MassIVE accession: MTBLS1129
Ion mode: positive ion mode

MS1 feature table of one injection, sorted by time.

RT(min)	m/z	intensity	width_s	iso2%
7.65	217.107	5.5e3	2	-
7.65	229.139	5.3e3	5	-
7.65	133.063	3.3e3	5	-
7.66	369.210	2.0e4	2	-
7.66	247.167	3.5e3	5	-
7.66	385.180	3.3e3	2	-
7.66	343.788	5.4e3	48	-
7.66	353.234	3.0e3	2	-
7.67	506.361	5.1e3	4	-
7.67	583.326	6.6e3	13	-
7.67	443.217	3.5e3	3	-
7.68	445.331	3.1e3	3	-
7.68	294.187	3.1e3	3	-
7.68	312.198	1.4e4	3	-
7.68	623.315	1.2e4	14	-
7.68	546.486	6.5e3	4	-
7.68	207.173	5.0e3	3	-
7.68	259.242	4.0e3	3	-
7.68	362.244	3.8e3	5	-
7.68	383.277	3.7e3	17	-
7.68	836.608	3.5e3	4	-
7.68	689.401	2.9e3	3	-
7.69	766.569	2.1e4	3	-
7.69	834.593	1.7e4	3	-
7.69	798.541	1.6e4	4	-
7.69	614.453	1.6e4	3	10
7.69	854.564	1.6e4	3	15
7.69	361.234	1.4e4	49	-
7.69	723.496	1.0e4	3	-
7.69	725.830	1.0e4	2	-
7.69	666.480	9.1e3	3	-
7.69	802.536	8.8e3	3	-
7.69	639.386	8.4e3	3	51
7.69	344.242	8.2e3	3	19
7.69	360.221	7.4e3	3	-
7.69	175.147	7.4e3	3	-
7.69	740.552	7.1e3	3	-
7.69	742.548	6.7e3	2	-
7.69	189.164	6.3e3	3	-
7.69	161.133	6.0e3	3	-
7.69	437.195	6.0e3	22	-
7.69	820.517	5.9e3	4	-
7.69	793.553	5.7e3	3	-
7.69	341.161	5.6e3	4	-
7.69	816.582	5.4e3	3	-
7.69	818.598	5.2e3	3	-
7.69	147.116	4.8e3	3	-
7.69	303.217	4.7e3	3	-
7.69	149.132	4.7e3	2	-
7.69	133.101	4.3e3	1	-
7.69	179.143	4.2e3	3	-
7.69	764.545	3.9e3	3	-
7.69	700.493	3.8e3	2	-
7.69	814.561	3.7e3	3	-
7.69	414.271	3.4e3	21	-
7.69	135.117	3.4e3	3	-
7.69	709.375	3.3e3	2	-
7.69	783.070	3.1e3	2	-
7.69	822.527	3.0e3	4	-
7.69	622.436	3.0e3	3	-
7.69	105.070	2.9e3	3	-
7.69	719.577	2.8e3	5	-
7.69	794.593	2.0e4	3	75
7.69	830.563	1.7e4	3	-
7.69	335.165	1.2e4	4	-
7.69	741.535	1.1e4	3	-
7.69	876.568	9.0e3	3	47
7.69	707.376	8.8e3	3	-
7.69	301.075	8.2e3	22	-
7.69	792.582	7.9e3	3	-
7.69	790.557	7.6e3	5	-
7.69	835.662	6.7e3	3	-
7.69	824.552	5.3e3	4	-
7.69	848.538	5.2e3	3	-
7.69	193.158	5.1e3	3	-
7.69	338.346	4.5e3	4	-
7.69	846.522	4.4e3	3	-
7.69	878.582	4.3e3	3	39
7.69	461.187	3.9e3	3	-
7.69	872.540	3.8e3	3	-
7.69	221.227	3.8e3	2	-
7.69	729.580	3.5e3	3	-
7.69	119.085	3.2e3	3	-
7.69	165.125	3.2e3	3	-
7.69	334.166	3.0e3	4	-
7.69	775.366	2.7e3	2	-
7.70	393.200	8.1e3	3	-
7.70	445.338	3.3e3	4	-
7.71	626.394	4.1e3	21	-
7.71	379.280	3.5e3	3	-
7.71	357.299	2.2e4	3	-
7.71	247.241	6.4e3	3	-
7.71	266.254	3.6e3	3	-
7.71	441.252	3.5e3	3	-
7.72	133.064	3.1e3	26	-
7.73	407.316	1.3e4	3	-
7.73	429.297	1.1e4	3	-
7.73	415.236	1.0e4	3	-
7.73	353.265	9.1e3	3	-
7.73	350.257	3.6e3	3	-
7.74	185.115	8.1e3	33	-
7.74	205.632	3.8e3	3	-
7.74	399.258	3.4e3	5	-
7.74	218.151	3.3e3	22	-
7.76	125.084	9.7e3	38	-
7.76	672.525	2.9e3	3	-
7.76	284.910	3.3e3	9	-
7.76	133.064	3.1e3	26	-
7.77	628.502	3.9e3	2	-
7.78	709.494	3.9e3	83	-
7.79	510.355	1.8e4	3	-
7.79	210.127	7.0e3	3	-
7.79	217.107	6.4e3	3	-
7.80	229.142	6.1e3	5	-
7.80	104.107	5.5e3	7	-
7.80	584.474	4.8e3	3	-
7.80	166.104	4.0e3	5	-
7.80	615.378	2.8e3	3	-
7.80	574.387	1.4e4	4	-
7.81	427.305	5.5e3	36	-
7.81	236.073	4.0e3	9	-
7.81	375.228	2.1e4	3	-
7.81	387.182	7.4e3	3	35
7.82	247.241	2.0e4	3	-
7.82	512.503	1.7e4	4	-
7.82	441.253	1.6e4	3	12
7.82	376.274	1.0e4	2	-
7.82	540.445	4.7e3	3	-
7.82	376.772	4.4e3	2	-
7.82	362.238	4.3e3	17	-
7.82	385.261	3.3e3	3	-
7.82	545.402	2.7e3	3	-
7.82	218.641	2.7e3	3	-
7.83	247.244	2.2e4	3	-
7.83	227.627	3.7e3	3	-
7.83	536.371	2.1e4	3	-
7.83	165.990	1.0e4	82	-
7.83	558.352	8.3e3	4	-
7.83	626.396	4.5e3	13	-
7.84	496.423	3.6e3	3	-
7.84	882.492	2.9e3	14	-
7.84	578.418	1.4e4	4	-
7.84	494.317	7.7e3	36	-
7.84	496.416	3.3e3	4	-
7.85	351.227	1.5e4	3	-
7.85	289.254	8.9e3	3	-
7.85	366.188	4.2e3	3	-
7.85	501.376	4.0e3	3	-
7.85	484.476	3.5e3	3	-
7.85	345.208	6.6e3	3	-
7.85	600.400	6.2e3	3	-
7.85	723.494	4.4e3	3	-
7.85	702.538	3.1e3	12	-
7.85	419.214	2.8e3	3	-
7.86	770.595	3.5e3	3	-
7.86	831.562	3.0e3	4	-
7.87	457.348	4.3e3	3	-
7.87	559.130	2.1e4	3	33
7.87	371.100	1.2e4	2	23
7.87	355.070	1.0e4	2	-
7.87	220.023	3.0e3	3	-
7.88	387.305	3.8e3	3	-
7.88	400.304	3.5e3	67	-
7.88	833.584	5.7e3	9	-
7.88	100.511	5.3e3	24	-
7.89	91.505	1.5e4	25	-
7.89	100.957	6.0e3	24	-
7.89	69.995	4.0e3	20	-
7.89	91.008	3.1e3	23	-
7.89	99.513	1.2e4	23	-
7.89	167.986	4.5e3	25	-
7.90	867.542	1.3e4	35	-
7.90	820.517	3.2e3	9	-
7.91	489.361	7.1e3	78	-
7.91	279.092	2.0e4	75	-
7.92	893.556	3.8e3	17	-
7.92	186.981	6.0e3	24	-
7.92	516.384	3.8e3	7	-
7.93	284.910	3.1e3	13	-
7.93	98.962	1.5e4	24	-
7.93	665.466	6.8e3	35	-
7.94	143.959	8.8e3	24	-
7.94	472.362	5.7e3	13	-
7.94	582.363	4.8e3	4	-
7.94	189.113	3.2e3	89	-
7.94	728.565	4.9e3	8	-
7.94	328.319	2.7e3	3	-
7.95	184.986	1.5e4	24	-
7.95	247.167	3.8e3	14	-
7.95	217.104	6.7e3	17	-
7.95	166.107	4.8e3	13	-
7.95	799.543	3.6e3	23	-
7.96	868.543	5.9e3	36	-
7.96	140.996	1.3e4	32	-
7.96	533.388	1.1e4	86	-
7.96	217.107	7.1e3	8	-
7.96	882.491	3.6e3	22	-
7.97	428.335	6.1e3	13	-
7.97	236.073	5.1e3	12	-
7.97	148.087	4.5e3	38	-
7.97	145.954	3.9e3	24	-
7.97	189.111	3.1e3	3	-
7.98	329.270	5.2e3	14	-
7.98	893.557	3.7e3	18	-
7.98	604.437	3.4e3	9	-
7.98	538.336	1.2e4	5	-
7.98	713.500	3.2e3	4	-
7.98	863.506	2.8e3	28	-
7.99	667.562	5.3e3	3	-
8.00	307.264	5.1e3	2	-
8.00	363.181	4.1e3	3	-
8.00	282.281	3.1e3	12	-
8.00	814.562	3.0e3	10	-
8.01	332.335	1.3e4	3	-
8.01	280.097	7.7e3	13	-
8.01	241.885	7.2e3	3	-
8.01	393.213	6.1e3	2	-
8.01	310.311	5.9e3	1	-
8.01	377.242	2.1e4	3	-
8.01	111.020	5.0e3	31	-
8.01	326.214	3.8e3	3	-
8.01	445.336	3.6e3	36	-
8.01	371.226	3.0e3	3	-
8.02	389.198	2.1e4	3	36
8.02	746.596	1.7e4	45	13
8.02	772.612	7.4e3	47	-
8.02	760.867	6.7e3	11	-
8.02	496.375	4.3e3	4	-
8.02	796.591	4.1e3	12	-
8.02	835.660	3.6e3	15	-
8.02	387.198	3.3e3	3	-
8.02	562.418	3.2e3	4	-
8.02	759.570	1.7e4	44	-
8.02	744.572	8.5e3	10	-
8.02	564.339	4.3e3	4	-
8.02	718.572	3.4e3	17	-
8.02	763.603	3.0e3	36	-
8.03	591.381	4.4e3	3	-
8.04	444.331	1.5e4	110	-
8.04	538.422	6.9e3	1	-
8.04	422.302	4.9e3	6	-
8.04	163.098	3.3e3	40	-
8.04	813.683	3.0e3	17	-
8.04	560.409	5.9e3	6	-
8.05	184.073	1.6e4	49	-
8.06	540.534	1.9e4	3	5
8.06	229.142	6.7e3	14	-
8.06	706.590	4.8e3	28	-
8.06	460.272	2.9e3	13	-
8.06	735.584	3.2e3	41	-
8.07	218.151	3.4e3	24	-
8.08	564.437	5.3e3	4	-
8.09	166.102	4.0e3	2	-
8.10	802.535	3.1e3	3	-
8.10	718.545	2.8e3	3	-
8.10	342.278	2.9e3	13	-
8.13	546.391	9.5e3	3	-
8.13	568.371	4.8e3	4	-
8.14	848.538	5.9e3	5	-
8.14	247.244	5.0e3	3	-
8.14	824.551	4.7e3	5	-
8.14	166.101	4.1e3	3	-
8.14	822.527	3.0e3	8	-
8.14	798.540	1.9e4	19	-
8.14	854.563	1.7e4	3	-
8.14	339.181	1.4e4	4	33
8.14	792.579	1.3e4	4	-
8.14	741.531	1.0e4	7	-
8.14	876.570	8.8e3	4	-
8.14	790.558	8.5e3	4	-
8.14	816.580	8.2e3	3	-
8.14	742.548	8.1e3	2	-
8.14	818.597	6.8e3	3	-
8.14	820.518	6.4e3	8	-
8.14	793.558	6.2e3	4	-
8.14	483.243	5.5e3	3	-
8.14	713.443	4.7e3	11	-
8.14	437.191	4.4e3	12	-
8.14	878.583	4.3e3	3	39
8.14	461.265	4.3e3	13	-
8.14	381.210	4.2e3	3	-
8.14	339.286	3.9e3	9	-
8.14	337.105	3.8e3	29	-
8.14	764.543	3.8e3	4	-
8.14	729.581	3.3e3	4	-
8.14	813.557	3.0e3	3	-
8.15	856.578	1.9e4	3	16
8.15	625.391	1.9e4	11	7
8.15	380.208	1.8e4	4	35
8.15	725.830	1.6e4	2	-
8.15	814.569	1.5e4	3	-
8.15	762.602	1.4e4	3	-
8.15	783.072	1.1e4	2	-
8.15	802.534	9.7e3	3	-
8.15	808.873	9.4e3	3	-
8.15	666.480	9.0e3	4	15
8.15	301.076	7.6e3	13	-
8.15	266.254	5.5e3	3	-
8.15	723.814	5.2e3	2	-
8.15	774.536	4.6e3	2	-
8.15	378.209	4.3e3	5	-
8.15	771.496	4.2e3	4	-
8.15	327.227	4.1e3	2	-
8.15	745.477	3.6e3	4	-
8.15	638.453	3.5e3	16	-
8.15	791.542	3.5e3	4	-
8.15	349.182	3.4e3	59	-
8.15	719.461	3.3e3	4	-
8.15	495.246	3.0e3	2	-
8.15	749.520	2.8e3	4	-
8.15	413.266	1.4e4	42	-
8.15	740.544	1.3e4	2	-
8.15	846.529	8.9e3	5	-
8.15	898.551	5.6e3	5	23
8.15	872.539	4.9e3	5	32
8.15	283.261	4.3e3	2	-
8.15	739.520	3.7e3	4	-
8.15	670.419	3.7e3	15	-
8.16	681.576	1.0e4	3	12
8.16	750.534	4.9e3	16	-
8.16	731.525	3.6e3	3	-
8.17	147.931	6.9e3	30	-
8.17	220.026	4.1e3	3	-
8.17	158.154	3.3e3	92	-
8.18	651.565	6.0e3	3	-
8.19	166.105	4.3e3	2	-
8.20	590.454	3.1e3	4	-
8.21	357.137	6.5e3	78	-
8.21	731.541	4.5e3	7	-
8.21	719.625	4.4e3	4	-
8.22	197.173	2.1e4	68	-
8.22	194.153	1.5e4	113	-
8.22	236.073	5.3e3	13	-
8.22	136.021	4.8e3	136	-
8.22	774.608	3.9e3	13	-
8.22	217.107	5.8e3	5	-
8.23	473.299	1.4e4	3	-
8.23	383.203	1.1e4	21	-
8.23	451.316	9.8e3	3	-
8.23	718.549	3.1e3	9	-
8.24	762.588	1.6e4	18	-
8.24	734.567	7.0e3	20	-
8.24	166.107	5.3e3	3	-
8.24	770.580	3.4e3	6	-
8.25	494.564	7.8e3	4	-
8.25	354.285	6.5e3	48	-
8.25	769.580	3.4e3	8	-
8.27	718.537	3.0e3	5	-
8.29	516.386	3.2e3	9	-
8.30	229.139	7.8e3	6	-
8.30	166.108	5.7e3	3	-
8.30	428.335	5.4e3	24	-
8.30	336.324	4.5e3	3	-
8.30	311.314	4.1e3	11	-
8.31	217.104	7.0e3	7	-
8.31	610.577	3.6e3	3	-
8.32	236.070	5.1e3	7	-
8.33	718.541	2.8e3	10	-
8.35	516.387	3.3e3	18	-
8.35	792.565	2.7e3	3	-
8.37	217.107	7.6e3	2	-
8.37	341.303	6.6e3	3	-
8.37	406.264	5.3e3	25	-
8.37	312.090	4.6e3	4	-
8.37	248.055	3.7e3	27	-
8.38	768.579	5.3e3	7	-
8.38	633.150	4.3e3	3	41
8.39	371.098	2.8e3	3	-
8.39	677.558	2.8e3	13	-
8.40	163.096	3.0e3	7	-
8.40	724.530	3.6e3	4	-
8.41	236.073	5.0e3	9	-
8.41	220.023	4.8e3	32	-
8.42	279.092	1.7e4	31	-
8.42	436.316	3.0e3	3	-
8.42	747.602	2.8e3	14	-
8.43	299.141	3.1e3	3	-
8.43	665.463	5.1e3	22	-
8.44	149.081	4.8e3	51	-
8.44	820.613	2.9e3	3	-
8.44	217.104	7.2e3	3	-
8.45	685.434	9.4e3	14	-
8.45	522.596	9.4e3	4	9
8.46	708.505	1.8e4	14	10
8.46	776.583	4.3e3	4	-
8.46	663.452	2.1e4	8	-
8.47	732.558	1.4e4	5	-
8.47	217.107	7.1e3	2	-
8.47	737.515	4.7e3	4	-
8.48	220.023	4.6e3	3	-
8.48	567.381	3.6e3	3	-
8.48	688.534	1.6e4	4	9
8.49	693.490	7.6e3	4	9
8.50	644.508	1.8e4	4	-
8.50	649.464	1.4e4	4	10
8.51	284.298	2.0e4	2	-
8.51	316.934	7.3e3	3	-
8.51	478.337	4.6e3	3	-
8.51	132.055	4.0e3	1	-
8.51	382.313	3.2e3	2	-
